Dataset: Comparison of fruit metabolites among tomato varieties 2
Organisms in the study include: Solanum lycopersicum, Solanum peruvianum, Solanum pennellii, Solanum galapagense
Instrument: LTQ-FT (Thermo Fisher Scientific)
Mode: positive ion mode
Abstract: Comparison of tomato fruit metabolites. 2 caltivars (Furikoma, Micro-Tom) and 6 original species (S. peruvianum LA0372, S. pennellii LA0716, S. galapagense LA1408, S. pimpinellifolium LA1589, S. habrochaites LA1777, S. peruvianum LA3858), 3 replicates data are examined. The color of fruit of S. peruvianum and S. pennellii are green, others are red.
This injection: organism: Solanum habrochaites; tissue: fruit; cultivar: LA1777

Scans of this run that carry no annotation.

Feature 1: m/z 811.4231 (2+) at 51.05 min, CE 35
mz,intensity
666.199,145
680.259,581
680.945,139
722.790,134
736.766,999
737.451,328
788.378,159
789.085,64
793.643,94
1065.574,63
1164.474,87
1165.505,201
1166.571,71
1222.536,86

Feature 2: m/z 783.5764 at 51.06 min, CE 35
mz,intensity
491.382,637
502.402,999
503.379,933
506.456,230
520.412,413
521.390,355
533.282,248
548.759,183
558.931,358
559.645,346
590.538,173
642.426,336
760.392,297
765.368,189

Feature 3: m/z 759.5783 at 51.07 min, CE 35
mz,intensity
281.087,642
282.160,323
341.114,322
478.580,579
479.537,692
496.430,723
497.319,826
502.490,999
503.309,735
559.558,359
618.549,278
736.636,310
741.050,296
746.990,278

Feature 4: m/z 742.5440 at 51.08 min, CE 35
mz,intensity
601.421,999

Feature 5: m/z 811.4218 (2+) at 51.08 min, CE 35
mz,intensity
666.246,170
680.233,475
680.936,187
722.753,99
736.725,999
737.429,399
788.291,199
789.090,95
793.675,118
995.372,54
1066.441,63
1164.487,62
1165.492,215
1222.474,88

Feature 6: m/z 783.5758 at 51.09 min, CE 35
mz,intensity
468.280,139
491.328,999
501.439,162
502.353,546
503.368,243
520.481,189
533.417,239
554.308,133
590.596,157
600.278,119
642.297,127
731.453,232
750.765,115
763.410,130

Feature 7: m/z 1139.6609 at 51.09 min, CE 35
mz,intensity
1010.484,43
1081.521,999
1082.522,37
1121.543,387

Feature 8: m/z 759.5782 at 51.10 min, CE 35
mz,intensity
266.133,213
281.244,553
420.473,297
478.344,450
479.355,475
496.294,847
497.422,733
502.232,411
503.434,999
581.725,205
617.856,248
618.808,575
741.324,269
741.980,211

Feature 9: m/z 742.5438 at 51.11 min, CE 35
mz,intensity
601.496,999

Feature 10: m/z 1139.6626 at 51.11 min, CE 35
mz,intensity
1010.494,49
1081.523,999
1082.587,33
1121.556,382

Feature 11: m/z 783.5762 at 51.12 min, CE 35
mz,intensity
412.805,152
467.527,330
491.242,999
502.403,779
503.513,338
520.266,466
527.826,146
533.289,322
583.294,205
631.171,191
641.664,353
731.037,276
763.217,196
765.205,858

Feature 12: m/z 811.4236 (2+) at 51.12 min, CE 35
mz,intensity
666.436,78
667.078,63
680.264,550
681.003,195
723.101,149
736.773,999
737.476,328
788.354,148
793.700,92
802.216,66
1066.408,75
1164.483,106
1165.525,186
1222.569,71

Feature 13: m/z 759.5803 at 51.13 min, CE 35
mz,intensity
281.249,215
282.184,142
340.855,166
444.503,116
448.187,110
479.142,109
497.440,196
502.424,999
503.729,439
574.554,126
617.556,369
618.503,840
657.578,176
661.634,122

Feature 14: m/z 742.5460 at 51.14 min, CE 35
mz,intensity
601.417,999

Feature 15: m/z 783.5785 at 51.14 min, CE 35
mz,intensity
468.219,180
471.911,140
491.228,999
492.395,137
502.442,189
503.435,235
521.399,157
533.202,234
549.925,177
559.336,288
570.425,148
621.487,138
731.224,155
765.380,651

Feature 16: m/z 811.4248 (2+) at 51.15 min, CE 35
mz,intensity
666.444,100
680.234,389
680.968,110
722.752,96
728.109,69
736.932,999
738.020,54
788.510,206
793.580,76
1066.389,53
1164.495,47
1165.542,125
1166.529,45
1222.604,84

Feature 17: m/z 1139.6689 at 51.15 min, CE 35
mz,intensity
1010.553,43
1053.536,32
1081.533,999
1082.545,45
1121.547,398

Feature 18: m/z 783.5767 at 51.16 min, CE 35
mz,intensity
467.497,90
470.387,89
491.300,999
492.274,103
502.362,161
503.218,117
521.321,97
533.390,218
553.524,207
559.117,192
642.311,108
713.203,78
740.618,81
765.292,436

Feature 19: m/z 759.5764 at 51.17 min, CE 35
mz,intensity
265.094,175
280.899,170
478.232,472
479.375,342
496.365,541
497.340,434
502.397,999
503.481,754
599.056,153
618.482,176
671.464,144
677.566,135
690.945,386
722.996,108

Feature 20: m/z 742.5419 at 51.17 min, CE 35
mz,intensity
601.428,999

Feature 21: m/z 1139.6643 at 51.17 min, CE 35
mz,intensity
1010.558,48
1053.529,31
1081.530,999
1082.532,33
1121.534,374

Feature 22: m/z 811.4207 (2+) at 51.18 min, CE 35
mz,intensity
666.560,133
680.292,558
680.929,80
722.829,136
728.055,87
736.733,999
737.512,382
788.374,186
788.990,63
793.612,116
1066.538,100
1164.647,96
1165.581,211
1222.580,74

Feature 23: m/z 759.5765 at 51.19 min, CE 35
mz,intensity
281.071,484
282.172,376
342.021,413
429.242,499
478.464,612
496.330,577
497.338,444
502.369,999
503.155,424
571.322,325
617.667,317
618.608,438
669.549,406
735.555,250

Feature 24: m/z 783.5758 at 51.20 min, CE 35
mz,intensity
491.331,999
492.192,100
502.255,431
503.409,177
520.369,193
521.274,79
533.362,298
534.282,79
554.689,85
559.422,66
562.398,106
604.585,86
642.128,70
765.420,211

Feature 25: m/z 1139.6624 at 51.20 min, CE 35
mz,intensity
1010.513,46
1081.533,999
1111.614,31
1121.563,395

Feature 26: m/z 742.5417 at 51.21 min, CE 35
mz,intensity
601.510,999

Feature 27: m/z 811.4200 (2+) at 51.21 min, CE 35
mz,intensity
666.201,95
680.223,378
680.979,116
722.814,120
727.841,40
736.924,999
737.918,54
788.462,162
793.515,65
1066.444,58
1164.494,59
1165.501,142
1166.515,45
1222.492,57

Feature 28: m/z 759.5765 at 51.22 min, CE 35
mz,intensity
281.203,508
282.182,991
380.431,608
478.420,384
479.286,332
495.719,383
496.344,999
497.427,558
501.981,855
502.778,539
503.786,383
553.836,917
575.456,602
618.469,532

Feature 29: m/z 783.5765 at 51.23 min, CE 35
mz,intensity
321.082,99
491.296,999
492.130,95
502.282,267
503.246,182
520.516,236
521.382,255
533.441,145
554.066,227
642.202,107
644.895,103
648.308,102
731.261,79
764.488,81

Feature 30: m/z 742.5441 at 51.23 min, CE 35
mz,intensity
601.404,999

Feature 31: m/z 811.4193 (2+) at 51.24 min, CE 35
mz,intensity
666.207,116
680.202,405
681.012,153
722.824,84
728.201,76
736.935,999
737.909,62
788.519,178
794.011,70
1066.503,41
1164.510,78
1165.495,148
1166.585,43
1222.534,57

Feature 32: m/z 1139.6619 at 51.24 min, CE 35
mz,intensity
1010.543,41
1081.525,999
1082.530,42
1121.566,392

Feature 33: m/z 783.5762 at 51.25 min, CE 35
mz,intensity
317.226,111
400.289,106
443.232,139
450.496,135
491.333,839
492.284,242
502.378,999
503.385,343
520.615,427
521.561,202
533.279,374
553.772,304
624.421,250
762.790,151

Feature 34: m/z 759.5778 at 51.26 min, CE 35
mz,intensity
221.236,325
281.134,685
298.889,227
429.879,668
478.464,739
496.445,999
497.386,415
502.345,867
503.410,212
521.186,460
574.475,640
575.351,201
618.953,292
742.609,244

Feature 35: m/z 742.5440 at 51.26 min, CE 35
mz,intensity
601.473,999

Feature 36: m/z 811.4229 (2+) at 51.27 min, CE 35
mz,intensity
666.243,82
680.228,380
680.983,118
723.001,128
728.215,35
736.927,999
737.968,40
788.491,178
793.569,96
1066.461,47
1164.552,62
1165.469,125
1166.503,42
1222.500,58

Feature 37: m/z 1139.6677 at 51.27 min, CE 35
mz,intensity
1010.473,44
1081.527,999
1082.660,36
1121.571,407

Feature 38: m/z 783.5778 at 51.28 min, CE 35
mz,intensity
442.912,114
467.686,133
491.302,999
501.295,273
502.405,979
503.363,472
521.451,250
524.361,152
533.273,311
558.664,179
624.361,313
642.469,376
698.306,151
708.312,186

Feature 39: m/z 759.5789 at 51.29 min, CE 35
mz,intensity
267.080,460
415.239,388
478.341,674
479.246,339
502.245,771
503.182,999
504.062,937
574.403,243
618.335,600
619.252,266
661.767,269
695.400,347
735.182,517
740.907,538

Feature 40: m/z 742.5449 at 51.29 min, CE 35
mz,intensity
601.381,999

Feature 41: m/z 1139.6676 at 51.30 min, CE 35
mz,intensity
1010.488,37
1053.548,33
1081.537,999
1082.607,50
1121.567,370

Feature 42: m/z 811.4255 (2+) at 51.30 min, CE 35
mz,intensity
666.484,117
680.213,562
680.996,170
722.761,166
736.739,999
737.412,308
738.102,74
788.492,283
793.691,77
1066.443,74
1164.500,95
1165.523,229
1166.549,92
1222.495,89

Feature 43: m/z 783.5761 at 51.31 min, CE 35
mz,intensity
315.051,341
491.495,454
502.452,999
503.480,473
507.565,398
520.503,311
521.515,634
533.248,982
600.287,395
606.592,318
642.370,257
651.195,303
737.257,309
765.126,471

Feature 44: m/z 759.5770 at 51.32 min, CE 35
mz,intensity
281.178,999
282.084,503
429.124,353
430.034,366
437.342,354
478.536,503
479.344,491
497.294,793
502.494,882
503.573,514
505.851,316
554.082,298
611.349,536
618.354,898

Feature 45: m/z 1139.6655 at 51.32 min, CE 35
mz,intensity
1010.405,44
1053.545,32
1081.528,999
1082.531,31
1121.564,405

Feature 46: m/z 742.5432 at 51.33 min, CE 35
mz,intensity
601.390,999

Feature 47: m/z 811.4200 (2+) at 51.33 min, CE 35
mz,intensity
666.200,101
680.296,415
681.046,102
723.000,159
728.145,56
736.949,999
737.915,57
788.478,175
793.622,60
802.055,58
1066.451,76
1164.601,61
1165.530,150
1222.518,64

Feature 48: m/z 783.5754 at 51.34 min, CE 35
mz,intensity
444.478,102
484.400,131
491.285,427
492.409,94
502.444,283
503.394,999
504.441,86
520.677,322
521.648,109
533.356,158
624.348,107
642.652,103
685.823,136
750.893,212

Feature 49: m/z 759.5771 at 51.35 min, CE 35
mz,intensity
281.047,226
281.975,438
446.124,244
455.293,188
479.469,216
496.515,734
497.547,188
502.383,999
503.270,712
517.195,337
575.717,191
618.684,659
713.318,206
734.865,230

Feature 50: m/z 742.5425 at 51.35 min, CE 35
mz,intensity
601.421,999

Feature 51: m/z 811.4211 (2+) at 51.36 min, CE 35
mz,intensity
666.257,132
680.241,465
680.987,138
723.006,163
728.041,53
736.918,999
737.968,51
788.482,191
793.666,94
1066.419,59
1164.630,95
1165.559,139
1166.510,47
1222.515,65

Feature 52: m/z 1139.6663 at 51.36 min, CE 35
mz,intensity
1010.591,42
1081.545,999
1082.581,41
1121.540,374

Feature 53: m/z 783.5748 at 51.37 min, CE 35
mz,intensity
491.310,316
502.457,199
503.345,999
520.350,406
521.439,540
531.012,179
555.151,356
573.636,144
645.417,231
657.829,281
706.877,288
731.453,162
739.589,102
759.713,101

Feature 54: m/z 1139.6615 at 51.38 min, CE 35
mz,intensity
1010.467,43
1053.529,32
1081.548,999
1082.616,35
1121.556,377

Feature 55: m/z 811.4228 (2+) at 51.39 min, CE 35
mz,intensity
666.232,138
680.293,541
681.020,108
722.757,116
723.494,65
728.166,78
736.741,999
737.442,306
788.378,216
793.484,89
1066.451,72
1164.505,84
1165.502,186
1222.548,85

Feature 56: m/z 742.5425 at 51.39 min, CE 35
mz,intensity
601.418,999

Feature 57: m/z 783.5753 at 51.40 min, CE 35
mz,intensity
468.284,215
483.417,145
502.341,888
503.425,872
504.569,161
520.381,632
521.430,999
538.214,437
559.582,351
591.358,157
708.986,376
737.556,263
751.930,200
765.405,149

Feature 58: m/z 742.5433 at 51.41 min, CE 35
mz,intensity
600.915,73
601.539,999

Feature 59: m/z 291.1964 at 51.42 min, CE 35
mz,intensity
149.147,58
159.079,72
179.025,999
180.918,66
189.210,45
199.169,44
201.213,75
204.866,47
221.001,31
245.170,616
262.940,41
265.268,141
273.117,217
274.110,130

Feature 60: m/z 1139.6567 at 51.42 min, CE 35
mz,intensity
1010.573,38
1081.553,999
1082.669,33
1121.516,397

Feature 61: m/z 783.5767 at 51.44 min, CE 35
mz,intensity
303.220,174
467.533,132
468.432,396
503.028,999
521.432,996
591.045,138
600.429,204
638.114,205
642.449,200
713.645,214
726.645,142
749.315,140
765.451,610
773.958,216

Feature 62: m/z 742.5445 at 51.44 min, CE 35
mz,intensity
601.400,999

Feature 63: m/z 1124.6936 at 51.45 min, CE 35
mz,intensity
995.635,72
1038.659,40
1065.584,257
1066.582,999
1067.690,38
1096.583,38
1105.815,65
1106.641,222

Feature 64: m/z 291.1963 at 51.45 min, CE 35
mz,intensity
179.042,999
245.204,96

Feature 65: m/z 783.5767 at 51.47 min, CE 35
mz,intensity
347.185,458
467.342,217
470.411,256
499.683,287
502.322,863
503.613,999
520.357,609
521.384,420
590.562,305
600.261,252
643.421,248
708.887,411
731.051,295
748.724,256

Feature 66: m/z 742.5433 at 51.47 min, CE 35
mz,intensity
601.505,999

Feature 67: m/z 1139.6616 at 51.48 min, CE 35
mz,intensity
1010.492,41
1081.540,999
1082.506,38
1121.557,395

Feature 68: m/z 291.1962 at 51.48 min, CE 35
mz,intensity
161.138,49
179.049,999

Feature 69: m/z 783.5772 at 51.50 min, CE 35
mz,intensity
353.264,341
397.070,230
468.312,249
491.480,232
502.401,999
503.383,673
520.447,586
521.505,223
590.479,236
638.294,260
642.459,352
660.808,266
713.297,262
731.480,278

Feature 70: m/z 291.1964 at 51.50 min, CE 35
mz,intensity
161.168,53
179.039,999

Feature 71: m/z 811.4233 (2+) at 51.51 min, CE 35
mz,intensity
666.253,111
679.844,117
680.518,511
722.826,146
736.783,999
737.449,288
788.487,223
793.263,67
793.880,59
1066.511,67
1164.491,83
1165.476,172
1166.480,56
1222.503,71

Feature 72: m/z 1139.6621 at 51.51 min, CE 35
mz,intensity
1010.548,42
1053.534,32
1081.548,999
1082.560,38
1111.501,35
1121.535,388

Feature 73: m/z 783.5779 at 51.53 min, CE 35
mz,intensity
360.429,164
444.150,240
467.416,146
502.362,420
503.293,293
513.736,120
520.326,419
521.409,999
548.325,211
642.088,212
647.348,125
715.775,145
738.306,119
765.374,368

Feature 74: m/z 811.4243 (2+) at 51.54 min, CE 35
mz,intensity
666.178,108
680.225,391
680.960,134
722.763,96
736.917,999
737.905,41
788.550,213
793.767,100
801.913,44
1066.512,56
1164.519,67
1165.551,151
1166.481,56
1222.513,64

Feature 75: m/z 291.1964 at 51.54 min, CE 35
mz,intensity
161.080,80
179.016,999
245.153,77

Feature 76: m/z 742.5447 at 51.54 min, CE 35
mz,intensity
601.423,999

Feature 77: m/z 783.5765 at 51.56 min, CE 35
mz,intensity
499.323,527
502.246,441
503.389,395
520.866,625
533.374,305
553.711,602
554.776,317
558.754,999
573.446,202
623.958,297
652.520,233
721.980,447
731.198,203
758.511,226

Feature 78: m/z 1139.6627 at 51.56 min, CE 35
mz,intensity
1010.516,38
1081.525,999
1082.559,36
1111.567,31
1121.591,386

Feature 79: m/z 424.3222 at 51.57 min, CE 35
mz,intensity
144.168,470
156.067,145
184.186,94
226.222,51
240.230,74
254.186,67
282.259,65
298.293,74
312.176,164
326.205,96
340.210,103
354.374,71
378.429,269
406.300,999

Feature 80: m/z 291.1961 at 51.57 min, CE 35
mz,intensity
121.066,41
161.115,118
171.217,33
177.078,80
179.135,999
191.079,40
205.101,50
211.214,44
245.221,689
270.249,64
273.290,78
274.238,58
276.255,49
282.223,69

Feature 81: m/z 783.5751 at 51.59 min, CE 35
mz,intensity
305.029,169
442.063,128
502.249,766
503.373,999
520.340,563
521.363,451
524.246,278
545.698,195
553.199,694
642.146,320
643.960,460
731.369,183
755.428,174
765.471,982

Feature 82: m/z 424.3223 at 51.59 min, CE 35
mz,intensity
144.114,547
156.153,140
184.209,75
226.235,62
254.318,106
282.296,41
298.229,73
308.291,31
312.286,188
326.345,85
340.280,112
354.298,68
378.407,243
406.377,999

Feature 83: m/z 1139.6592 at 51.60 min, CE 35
mz,intensity
1010.544,36
1053.592,32
1081.502,999
1082.567,34
1121.584,399

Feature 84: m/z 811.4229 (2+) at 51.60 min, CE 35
mz,intensity
666.304,125
680.234,392
680.983,145
722.892,106
728.043,53
736.959,999
738.046,42
788.497,184
793.624,61
1066.506,59
1164.451,53
1165.521,157
1166.462,50
1222.616,60

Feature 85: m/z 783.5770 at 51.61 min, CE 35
mz,intensity
367.000,117
443.294,158
468.446,163
491.315,186
502.380,999
503.261,957
520.480,530
521.387,481
574.433,323
600.528,142
642.230,214
731.000,131
737.293,126
765.703,123

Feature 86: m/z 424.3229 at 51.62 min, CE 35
mz,intensity
144.100,620
156.126,204
184.219,76
240.270,96
268.243,95
282.315,51
298.345,91
312.231,182
326.210,101
339.742,52
340.410,77
354.276,47
378.379,284
406.353,999

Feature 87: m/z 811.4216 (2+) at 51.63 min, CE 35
mz,intensity
666.273,116
666.962,46
680.389,517
723.025,119
728.117,51
736.929,999
788.504,174
793.702,87
995.435,37
1066.475,48
1164.489,72
1165.456,157
1166.555,59
1222.472,65

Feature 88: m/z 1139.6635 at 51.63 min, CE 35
mz,intensity
1010.519,43
1081.536,999
1082.504,35
1111.648,33
1121.584,380

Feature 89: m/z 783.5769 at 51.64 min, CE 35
mz,intensity
374.793,265
443.808,434
475.651,582
502.265,976
503.216,999
520.334,436
521.573,242
559.535,361
562.373,332
591.584,269
642.274,195
708.431,200
724.161,174
765.442,334

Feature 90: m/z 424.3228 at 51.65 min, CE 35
mz,intensity
144.158,513
156.137,148
184.226,100
226.217,79
240.157,94
254.142,96
268.304,89
298.179,73
312.235,183
326.356,84
340.354,103
354.352,61
378.391,289
406.327,999

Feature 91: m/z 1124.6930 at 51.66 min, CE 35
mz,intensity
994.590,32
995.562,75
1038.634,36
1065.709,482
1066.659,999
1067.576,43
1096.596,40
1105.739,112
1106.643,246
